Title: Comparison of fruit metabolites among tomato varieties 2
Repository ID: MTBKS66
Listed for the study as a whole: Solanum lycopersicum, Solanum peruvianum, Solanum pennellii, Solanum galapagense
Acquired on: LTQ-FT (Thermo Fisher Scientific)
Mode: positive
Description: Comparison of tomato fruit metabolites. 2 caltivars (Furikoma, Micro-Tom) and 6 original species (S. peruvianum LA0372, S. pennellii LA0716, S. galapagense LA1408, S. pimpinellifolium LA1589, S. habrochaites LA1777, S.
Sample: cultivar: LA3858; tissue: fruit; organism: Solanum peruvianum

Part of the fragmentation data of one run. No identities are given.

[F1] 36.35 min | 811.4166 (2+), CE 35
736.9277[100],680.2676[33],788.5117[18],680.9647[13],1165.5437[13],722.9578[11],666.1736[10],794.1791[6],1164.5010[6],728.1512[5],793.3631[5],1222.6124[5],1066.5111[4]

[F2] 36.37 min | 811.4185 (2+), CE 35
736.7626[100],680.2053[51],737.5103[29],1165.5591[23],681.0876[16],788.3189[16],722.7938[14],666.2803[14],793.6830[12],789.0584[11],1164.5388[10],1066.4467[9],1222.6162[8],728.1436[7],1166.5253[7],723.5273[5],995.5291[4],667.0270[4]

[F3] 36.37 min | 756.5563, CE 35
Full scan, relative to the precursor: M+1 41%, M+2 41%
496.1901[100],500.1721[73],501.1893[61],361.1503[53],553.9552[45],337.2227[44],251.1230[33],668.2665[33],477.3372[25],738.5505[19],494.2385[17],478.4857[13],574.3235[9],613.0892[7]

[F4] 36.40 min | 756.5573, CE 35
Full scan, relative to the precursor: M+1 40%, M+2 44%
500.3293[100],496.2684[85],478.2943[72],720.1780[31],738.4591[22],559.8584[20],615.2984[17],630.2483[17],446.0646[17],573.6249[15],482.1445[15],512.9140[13],340.2358[12],640.5807[12],609.8917[11],680.6367[11],518.5557[10],593.1826[8],429.9780[8],520.2123[8],659.7380[7],404.1664[6],632.9988[6],415.2462[4]

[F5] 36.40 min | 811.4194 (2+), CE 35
736.7584[100],680.2181[54],737.4600[32],788.5646[29],1165.4888[20],722.8122[14],666.5634[13],680.8897[12],1222.5880[10],793.6091[10],1164.4885[9],1066.4412[9],728.1205[8],1166.5308[7],1065.3684[5],665.8943[5],802.0682[4],723.5322[4]

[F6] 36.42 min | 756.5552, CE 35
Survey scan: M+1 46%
500.2765[100],738.0812[96],496.3537[87],731.5936[51],478.3264[48],397.3806[43],476.5048[30],696.1768[29],738.9586[26],615.7598[25],635.4166[24],303.8643[22],608.9413[21],473.1814[20],726.5652[20],614.2658[16],658.6133[15],560.2051[15],692.2224[13],419.4675[8],573.1760[6]

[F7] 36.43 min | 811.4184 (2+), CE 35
736.9921[100],680.5504[46],788.5051[20],1165.4192[20],679.9340[17],666.4305[16],722.9745[15],736.3420[12],1222.5541[9],793.6447[9],1164.4246[6],1166.4446[6],737.9437[6],1066.4834[6],1065.3296[4]

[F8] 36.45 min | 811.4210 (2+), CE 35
736.9310[100],680.4195[50],1165.5120[18],722.9734[14],666.5046[11],788.3111[10],1066.4990[8],737.9086[8],1164.4921[6],1222.5643[6],728.1462[6],789.0833[5],1166.5453[5],1065.4845[4],793.4629[4],681.4461[4]

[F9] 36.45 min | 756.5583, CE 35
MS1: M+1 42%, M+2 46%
478.3774[100],500.4855[98],496.1663[75],476.3905[40],573.4631[32],395.7824[23],740.4679[15],658.3749[13],615.4255[11],680.3011[11],520.6396[11],437.2121[9],514.6077[9],646.6967[7],696.5626[7],693.5925[6],494.1420[6],480.4066[5],737.3351[5]

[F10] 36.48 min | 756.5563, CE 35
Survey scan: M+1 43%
500.4536[100],478.3962[82],617.4214[52],693.3842[44],738.0545[38],573.4692[36],496.1982[35],576.2914[34],499.7546[30],682.1005[22],498.1118[19],446.2085[17],512.1628[14],577.3501[12],583.4500[11],494.6622[11],502.2101[10],738.7800[10],471.8190[5]

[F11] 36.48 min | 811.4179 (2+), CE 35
736.7831[100],680.3681[58],737.5521[35],788.5325[23],1165.4905[22],722.9915[18],666.1649[11],1222.5450[9],793.6985[8],1066.5457[7],1164.5065[6],728.6256[6],1166.5266[5],666.8898[5],1065.5388[5],681.3672[4]

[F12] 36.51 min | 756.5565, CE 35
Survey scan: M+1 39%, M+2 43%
500.3828[100],496.5255[65],476.4214[43],615.5895[43],518.2553[36],637.7961[19],536.4296[15],576.1220[12],364.7041[11],693.2715[10],738.1545[8],393.1168[7],375.0563[7],502.6624[7],519.9451[6],718.1591[6],372.8160[5],710.9882[5],478.3008[5]

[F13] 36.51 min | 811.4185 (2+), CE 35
736.9028[100],680.2173[40],680.9377[16],1165.4939[15],788.3350[13],666.1819[11],793.6134[10],722.7997[9],1066.5212[7],1222.5828[6],1164.4696[6],788.9966[5],1166.5028[5],723.5942[5],1221.6853[4]

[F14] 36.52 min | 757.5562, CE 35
496.5495[100],501.2785[98],500.3574[69],479.5356[55],659.8559[40],609.4448[33],478.1666[33],531.3801[28],616.5444[26],573.5585[21],658.7086[21],643.4344[20],721.5674[19],497.5050[19],503.5288[17],520.5436[17],739.4295[16],305.3500[16],441.1256[14],279.0789[13],540.5635[12],281.1156[12],273.9124[10],412.0191[9],518.2008[7]

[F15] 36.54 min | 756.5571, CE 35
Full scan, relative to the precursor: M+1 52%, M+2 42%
500.2895[100],502.3473[32],533.4023[31],496.1920[26],711.1311[24],518.2325[19],520.2162[16],615.2958[13],242.8971[11],573.5965[10],322.9921[10],440.9703[10],369.2437[9],695.2563[9],738.5755[9],568.5404[7],587.7579[6],667.2794[5]

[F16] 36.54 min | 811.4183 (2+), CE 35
736.7891[100],680.2606[49],737.4670[28],788.5875[20],1165.5292[20],681.0136[19],722.7365[12],666.1538[10],1164.5717[9],793.6725[9],1066.4933[7],1222.5410[7],1166.6536[6],728.1863[6],666.9260[5]

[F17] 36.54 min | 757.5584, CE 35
739.6862[100],628.7933[78],583.3976[76],500.3787[71],497.6849[70],479.0344[67],478.2991[48],294.0846[42],591.8076[38],496.3764[30],281.0007[25],239.1916[23],558.1619[23],406.1384[22],519.3923[19],477.4305[17],476.4756[15],596.1332[15],565.5095[13],572.9577[10],502.5639[6]

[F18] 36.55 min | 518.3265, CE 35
500.2975[100],184.1431[38]

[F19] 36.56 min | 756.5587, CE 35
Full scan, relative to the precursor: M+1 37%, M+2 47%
500.4790[100],496.2834[94],502.5812[40],478.2694[19],330.0395[17],634.0982[14],416.2679[13],734.7814[11],573.3220[10],518.2131[10],609.4747[9],336.3119[9],476.0587[8],363.0880[7],630.1841[7],615.4291[5],713.2134[4]

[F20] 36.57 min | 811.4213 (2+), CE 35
736.7650[100],680.1887[44],737.4200[30],788.5076[27],681.0322[20],1165.5195[17],666.2681[13],793.6725[12],722.8154[11],1066.5078[10],1164.4792[10],1222.4889[9],728.1774[6],1166.5068[5],667.0366[5],995.4874[4]

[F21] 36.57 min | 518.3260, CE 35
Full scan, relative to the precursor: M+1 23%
500.3251[100],184.1229[34]

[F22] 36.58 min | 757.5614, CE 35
496.3315[100],501.3597[62],476.4763[53],488.8531[49],478.3077[43],497.1946[42],500.3115[41],520.3875[37],739.2590[34],729.7715[33],334.1498[27],484.3835[26],538.1931[25],695.3809[23],459.0642[18],319.2657[12],473.3517[11],443.1263[9],301.3450[5],487.1578[4]

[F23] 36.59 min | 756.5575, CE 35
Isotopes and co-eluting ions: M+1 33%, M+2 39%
478.2872[100],496.1706[66],524.2633[33],616.2485[30],500.5277[28],615.3592[22],502.4759[22],694.4894[12],573.7698[8],576.3730[8],628.5377[6],386.0569[6],517.9847[6]

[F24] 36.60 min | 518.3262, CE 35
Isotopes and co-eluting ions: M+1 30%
500.3833[100],184.1783[39]

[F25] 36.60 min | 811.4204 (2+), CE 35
736.9388[100],680.2643[40],788.5058[18],680.9583[16],1165.4946[15],666.2221[11],722.7419[10],1164.5090[7],1222.5957[6],723.4523[6],728.1144[5],794.1340[5],1066.4327[5],802.1378[4],1221.5887[4],1166.5918[4]

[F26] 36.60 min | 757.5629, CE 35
496.3100[100],500.5000[39],501.2365[26],476.3218[21],627.0122[20],497.4987[19],721.6607[19],385.4158[18],739.2081[17],477.4572[14],478.4227[13],502.3518[11],462.3900[11],739.8184[9],494.2448[8],518.5213[7],519.4514[5],378.2231[5],483.1123[5]

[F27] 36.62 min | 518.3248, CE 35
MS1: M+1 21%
500.3267[100],184.1617[34]

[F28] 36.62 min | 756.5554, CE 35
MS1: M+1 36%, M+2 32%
478.3878[100],476.3862[84],615.5615[81],500.4711[80],496.3041[51],593.0228[45],563.2614[39],531.3850[20],602.8041[12],575.4118[9],734.5742[8]

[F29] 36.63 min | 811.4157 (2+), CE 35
736.7880[100],680.2504[58],737.4737[35],788.4819[24],1165.4778[18],666.3475[15],681.1863[13],722.7419[11],794.0233[11],1164.4498[9],1066.4785[8],1222.5620[7],728.2699[6],1166.5094[5],793.2242[5],1065.3591[4],995.3884[4],1221.5660[4]

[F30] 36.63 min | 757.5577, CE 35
478.4216[100],496.5091[38],501.3627[37],500.3809[37],479.5736[36],732.7805[29],573.4316[26],420.3594[24],627.6049[19],497.5411[17],710.6528[15],405.8840[15],739.1810[14],616.4366[13],628.3784[13],712.4286[12],620.3389[11],442.3262[11],713.3191[11],541.9359[10],570.3163[9],329.1730[8],585.4282[8],433.0554[7],468.9711[7],447.1428[7],502.5529[6],521.4274[5],574.2868[5],576.3591[5],527.9595[4]

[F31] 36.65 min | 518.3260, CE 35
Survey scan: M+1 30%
500.2996[100],184.1757[40]

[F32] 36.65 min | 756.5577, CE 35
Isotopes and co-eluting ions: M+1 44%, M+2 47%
500.5055[100],737.5998[59],518.1863[37],496.2179[25],615.4669[22],502.5258[16],520.4194[10],463.4194[9],494.5273[7],573.5118[6]

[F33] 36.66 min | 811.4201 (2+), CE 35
736.8043[100],680.2437[48],737.5411[27],788.4813[20],1165.5608[14],666.1736[14],723.0012[14],680.9424[12],793.5569[9],1222.5085[8],1066.4373[8],1164.6490[8],1166.5085[5],728.5074[4]

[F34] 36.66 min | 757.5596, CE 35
500.3360[100],496.3668[68],501.2347[43],441.1770[34],572.9642[32],636.2853[30],628.3076[29],652.0463[28],684.3171[28],682.3534[27],594.9985[22],711.8550[22],336.2084[19],349.1819[18],479.5508[18],739.6581[18],268.3207[17],414.2548[17],520.7797[17],603.5169[16],738.4603[15],411.3357[12],434.8784[6],519.4829[6],574.9401[5],616.4482[5]

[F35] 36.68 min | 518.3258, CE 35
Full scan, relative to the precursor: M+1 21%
500.3327[100],184.0692[37]

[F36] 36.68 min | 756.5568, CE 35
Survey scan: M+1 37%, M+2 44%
500.5038[100],478.4492[76],727.5707[68],496.4536[59],615.7319[42],502.1447[32],587.7217[25],738.6041[22],687.3682[21],573.6193[20],609.5746[17],677.3127[16],628.4260[13],520.4777[12],476.3138[11],448.3195[9],518.2321[8],711.8153[7],502.7604[7],497.0944[7],503.4854[6],742.1184[6],633.6190[5]

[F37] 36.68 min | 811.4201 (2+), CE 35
736.7906[100],680.2435[54],737.4902[42],788.5629[35],1165.6033[22],722.9942[18],680.9359[16],666.3428[15],793.7249[12],1164.6257[10],1222.5471[9],1066.5200[9],1166.5244[8],727.7959[5],995.4061[5]

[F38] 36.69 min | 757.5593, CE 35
501.2927[100],739.7330[74],478.3994[71],637.7814[51],496.6963[47],469.5641[46],500.3846[41],519.3171[32],479.2572[30],691.7886[26],740.4612[25],573.3632[25],429.3726[19],610.2527[18],357.0806[17],365.2888[15],694.5933[14],392.9922[13],645.3924[12],628.8132[11],713.6995[11],713.0806[9],608.5297[9],495.8516[7],616.7249[6]

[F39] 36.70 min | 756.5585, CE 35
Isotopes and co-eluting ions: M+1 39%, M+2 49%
496.5507[100],478.4155[45],542.7134[36],500.4505[36],737.8946[26],476.7075[19],429.8928[16],620.4590[13],615.3468[13],738.6350[11],321.2160[8],724.0384[7],425.3041[7],510.3547[4]

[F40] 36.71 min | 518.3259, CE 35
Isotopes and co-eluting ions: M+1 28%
500.3875[100],184.0645[36]
